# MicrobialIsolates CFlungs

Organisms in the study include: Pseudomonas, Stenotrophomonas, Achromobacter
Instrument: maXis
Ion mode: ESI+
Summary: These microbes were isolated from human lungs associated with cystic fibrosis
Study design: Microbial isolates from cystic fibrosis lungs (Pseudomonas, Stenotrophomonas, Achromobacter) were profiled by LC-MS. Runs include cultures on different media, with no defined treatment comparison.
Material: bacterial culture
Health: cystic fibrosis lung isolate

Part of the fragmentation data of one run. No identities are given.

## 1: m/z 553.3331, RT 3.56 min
m/z	Intensität
130.0530	0.065
147.0743	0.182
169.1334	0.050
183.1465	0.163
211.1481	0.084
227.1031	0.070
244.1287	0.588
245.1289	0.106
327.1670	0.062
343.2039	0.101
553.3307	1.000

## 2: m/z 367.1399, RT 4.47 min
m/z	Intensität
195.0914	0.073
211.0865	1.000
212.0915	0.146
238.0975	0.068
367.1405	0.866

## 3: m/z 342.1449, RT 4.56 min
m/z	Intensität
184.0878	0.050
198.0664	0.122
198.1044	0.067
213.0917	0.172
214.0961	0.103
226.0627	0.064
241.0815	0.254
242.0908	0.078
243.0767	0.081
253.1030	0.063
268.1448	0.054
296.1365	0.146
342.1452	1.000

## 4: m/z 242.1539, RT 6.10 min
m/z	Intensität
158.0587	0.024
159.0678	0.155
160.0726	0.019
168.0795	0.073
172.0751	0.080
184.0762	0.473
185.0822	0.237
186.0891	0.064
198.0895	0.045
242.1536	1.000

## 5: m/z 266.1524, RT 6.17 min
m/z	Intensität
159.0680	0.791
160.0732	0.171
172.0784	0.102
173.0831	0.108
182.0954	0.061
184.0756	0.098
186.0900	0.086
198.0923	0.151
199.0996	0.067
266.1522	1.000

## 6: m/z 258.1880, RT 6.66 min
m/z	Intensität
130.0662	0.023
146.0597	0.038
147.0678	0.041
159.0692	0.467
160.0727	0.076
172.0762	0.254
173.0815	0.062
175.0640	0.343
176.0678	0.027
186.0910	0.026
188.0711	0.057
258.1876	1.000

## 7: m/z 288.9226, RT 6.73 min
m/z	Intensität
175.0629	0.897
188.0678	1.000
202.0841	0.822
220.9374	0.664

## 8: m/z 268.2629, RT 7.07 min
m/z	Intensität
159.0699	1.000
160.0760	0.334
172.0754	0.477
173.0832	0.150
184.0752	0.286
185.0812	0.154
186.0912	0.261
198.0921	0.199
199.1001	0.191
200.1005	0.159
210.0915	0.117

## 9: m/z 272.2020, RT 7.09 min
m/z	Intensität
159.0686	0.323
160.0737	0.047
168.0816	0.016
172.0762	0.116
173.0808	0.033
175.0634	0.054
184.0755	0.139
185.0827	0.083
186.0903	0.031
198.0918	0.016
270.1858	0.328
272.2021	1.000

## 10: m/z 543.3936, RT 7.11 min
m/z	Intensität
270.1858	0.200
271.1882	0.042
272.2043	1.000
272.7443	0.070
273.2056	0.786
274.2074	0.071

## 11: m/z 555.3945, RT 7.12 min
m/z	Intensität
272.2002	0.576
273.2043	0.141
284.2011	1.000
285.2052	0.274

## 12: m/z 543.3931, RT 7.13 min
m/z	Intensität
270.1850	0.085
272.2051	1.000
272.7465	0.171
273.2057	0.997
274.2070	0.100

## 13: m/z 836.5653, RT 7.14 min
m/z	Intensität
294.1823	1.000
295.1853	0.158
565.3748	0.404
566.3784	0.169

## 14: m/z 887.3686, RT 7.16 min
m/z	Intensität
557.1708	0.067
558.1555	0.044
614.1697	0.107
615.1903	0.049
616.1785	1.000
617.1765	0.452
618.1823	0.141
887.3660	0.256

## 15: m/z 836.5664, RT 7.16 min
m/z	Intensität
294.1827	1.000
295.1852	0.221
565.3773	0.525
566.3809	0.172
567.3818	0.060

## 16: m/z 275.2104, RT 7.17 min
m/z	Intensität
159.0688	0.242
160.0721	0.248
172.0761	0.091
173.0798	0.123
272.2016	0.163
273.2068	1.000

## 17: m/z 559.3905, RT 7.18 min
m/z	Intensität
272.2021	1.000
273.2045	0.202
274.2091	0.043
288.1971	0.749
289.1998	0.167

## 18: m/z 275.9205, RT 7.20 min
m/z	Intensität
159.0684	0.073
160.0717	0.107
161.0745	0.071
173.0804	0.056
174.0820	0.053
175.0635	0.071
273.2050	0.333
274.2087	1.000

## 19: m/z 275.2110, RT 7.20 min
m/z	Intensität
159.0692	0.186
160.0727	0.185
172.0770	0.057
173.0808	0.098
272.2027	0.126
273.2076	1.000

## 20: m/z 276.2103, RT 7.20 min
m/z	Intensität
159.0688	0.052
160.0712	0.089
161.0754	0.101
173.0800	0.056
174.0823	0.041
175.0639	0.072
273.2051	0.119
274.2088	1.000

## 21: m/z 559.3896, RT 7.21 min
m/z	Intensität
272.2019	1.000
273.2039	0.196
288.1969	0.782
289.2003	0.153

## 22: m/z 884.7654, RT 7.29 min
m/z	Intensität
200.9504	0.056
557.1633	0.053
614.1796	0.117
615.1776	0.056
616.1762	1.000
617.1755	0.305
618.1826	0.096

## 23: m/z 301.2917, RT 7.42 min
m/z	Intensität
211.2047	0.043
252.2664	0.103
264.2740	0.043
282.2790	1.000
283.2821	0.286

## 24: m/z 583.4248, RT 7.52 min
m/z	Intensität
286.2159	0.681
287.2172	0.130
298.2159	1.000
299.2188	0.223

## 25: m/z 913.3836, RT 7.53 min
m/z	Intensität
304.9072	0.049
320.1970	1.000
321.1995	0.182
338.2104	0.051
614.1747	0.068
616.1725	0.332
617.1772	0.133
617.4064	0.626
618.1740	0.084
618.4052	0.185
644.8438	0.057
913.3877	0.114

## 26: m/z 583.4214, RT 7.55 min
m/z	Intensität
284.1988	0.108
286.2165	0.565
287.2189	0.167
298.2159	1.000
299.2173	0.207
300.2224	0.042

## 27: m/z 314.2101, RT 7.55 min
m/z	Intensität
158.0598	0.065
159.0670	0.260
160.0727	0.084
162.0577	0.042
172.0742	0.141
175.0620	0.057
188.0686	0.043
198.0852	0.057
216.0987	0.055
314.2092	1.000

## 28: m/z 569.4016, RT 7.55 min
m/z	Intensität
158.9650	0.047
270.1857	0.096
272.1987	0.294
273.1996	0.069
298.2152	1.000
299.2184	0.222

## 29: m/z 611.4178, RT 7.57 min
m/z	Intensität
200.9502	0.049
298.2151	1.000
299.2191	0.222
314.2104	0.719
315.2137	0.200
316.2208	0.044

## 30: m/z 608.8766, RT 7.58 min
m/z	Intensität
200.9494	0.046
296.2023	0.044
298.2162	1.000
299.2218	0.195
314.2108	0.802
315.2133	0.189

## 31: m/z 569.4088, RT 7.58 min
m/z	Intensität
226.9491	0.051
272.2003	0.275
273.2009	0.088
298.2150	1.000
299.2207	0.118

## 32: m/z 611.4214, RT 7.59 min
m/z	Intensität
296.1991	0.060
298.2170	1.000
299.2204	0.409
314.2129	0.640
315.2155	0.187

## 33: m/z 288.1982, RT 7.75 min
m/z	Intensität
147.0683	0.011
159.0681	0.012
175.0644	0.223
176.0689	0.035
188.0715	0.044
189.0779	0.016
286.1818	0.010
286.2169	0.057
288.1981	1.000

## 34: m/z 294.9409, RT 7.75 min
m/z	Intensität
158.9639	0.312
159.0685	1.000
160.0802	0.103
172.0761	0.791
173.0844	0.215
183.0668	0.079
184.0783	0.119
185.0840	0.095
186.0891	0.119
198.0939	0.096
210.0928	0.139
226.9538	0.144

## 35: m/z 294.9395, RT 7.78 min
m/z	Intensität
130.0641	0.101
158.9624	0.294
159.0673	1.000
172.0764	0.546
173.0853	0.146
199.0932	0.105
210.0938	0.151
211.0939	0.115
212.1024	0.100
226.9559	0.122

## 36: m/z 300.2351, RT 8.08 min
m/z	Intensität
159.0691	0.258
160.0735	0.034
172.0763	0.134
173.0822	0.040
184.0755	0.022
185.0826	0.016
186.0914	0.017
298.2171	0.076
300.2356	1.000

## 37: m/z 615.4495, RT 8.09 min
m/z	Intensität
300.2328	1.000
301.2339	0.371
302.2363	0.056
312.2286	0.044
316.2271	0.446
317.2284	0.145
318.2361	0.076

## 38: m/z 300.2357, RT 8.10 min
m/z	Intensität
159.0688	0.387
160.0728	0.057
172.0766	0.260
173.0822	0.062
186.0912	0.030
298.2166	0.044
300.2356	1.000

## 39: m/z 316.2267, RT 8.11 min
m/z	Intensität
130.0670	0.018
144.0429	0.025
146.0598	0.030
159.0672	0.196
160.0690	0.043
162.0533	0.056
172.0771	0.055
173.0793	0.034
174.0542	0.020
175.0625	0.089
176.0696	0.022
186.0915	0.056
187.0914	0.021
188.0702	0.035
189.0759	0.023
314.2094	0.261
316.2272	1.000

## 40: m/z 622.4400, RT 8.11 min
m/z	Intensität
300.2303	0.074
322.2131	1.000
323.2159	0.254
324.2264	0.112

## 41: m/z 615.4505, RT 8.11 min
m/z	Intensität
298.2213	0.047
300.2311	1.000
301.2336	0.270
314.2083	0.059
316.2264	0.480
317.2309	0.088

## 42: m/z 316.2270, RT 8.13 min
m/z	Intensität
144.0520	0.042
146.0609	0.055
158.0573	0.023
159.0676	0.315
160.0717	0.085
162.0541	0.082
163.0608	0.024
172.0759	0.068
173.0869	0.023
174.0505	0.024
175.0627	0.159
176.0641	0.038
186.0919	0.043
188.0728	0.064
200.1030	0.025
202.0854	0.021
214.1180	0.049
228.1391	0.020
298.2164	0.031
314.2096	0.328
316.2271	1.000

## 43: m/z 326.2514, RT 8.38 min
m/z	Intensität
159.0692	0.236
160.0741	0.038
172.0772	0.383
173.0827	0.119
186.0917	0.036
198.0927	0.016
200.1074	0.025
214.1230	0.022
324.2318	0.022
326.2510	1.000

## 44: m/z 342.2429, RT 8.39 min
m/z	Intensität
159.0682	0.353
160.0683	0.063
172.0732	0.230
175.0636	0.096
184.0786	0.060
186.0886	0.037
188.0725	0.054
198.0932	0.063
202.0860	0.039
324.2289	0.061
342.2424	1.000

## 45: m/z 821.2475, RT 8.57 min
m/z	Intensität
215.1020	0.079
379.1716	1.000
380.1746	0.137
385.2341	0.127
467.2342	0.116
468.2426	0.043
549.3021	0.192
550.3069	0.116

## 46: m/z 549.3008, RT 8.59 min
m/z	Intensität
104.9928	0.128
149.0160	0.048
215.0980	0.059
233.1116	0.190
261.1578	0.053
288.1960	0.070
379.1706	1.000
380.1706	0.135
549.3007	0.941

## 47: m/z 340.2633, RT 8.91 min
m/z	Intensität
159.0680	0.100
160.0726	0.059
172.0753	0.162
173.0807	0.043
186.0879	0.057
200.1063	0.041
214.1264	0.049
228.1371	0.023
270.1814	0.021
338.2503	0.027
340.2642	1.000

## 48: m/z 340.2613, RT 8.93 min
m/z	Intensität
158.0561	0.022
159.0678	0.138
160.0705	0.040
172.0739	0.178
173.0794	0.049
174.0868	0.033
184.0747	0.022
186.0902	0.047
198.0907	0.025
214.1241	0.028
242.1536	0.043
256.1698	0.036
338.2456	0.035
340.2612	1.000

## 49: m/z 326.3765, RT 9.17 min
m/z	Intensität
159.0681	0.079
172.0746	0.025
173.0804	0.019
184.2053	0.027
186.0906	0.019
186.2212	0.196
187.2236	0.016
242.1527	0.015
326.3760	1.000

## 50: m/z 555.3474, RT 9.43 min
m/z	Intensität
154.1286	0.057
200.9482	0.065
211.1279	0.113
239.1598	0.068
336.9227	0.046
357.1889	0.060
409.2891	0.106
555.3465	1.000
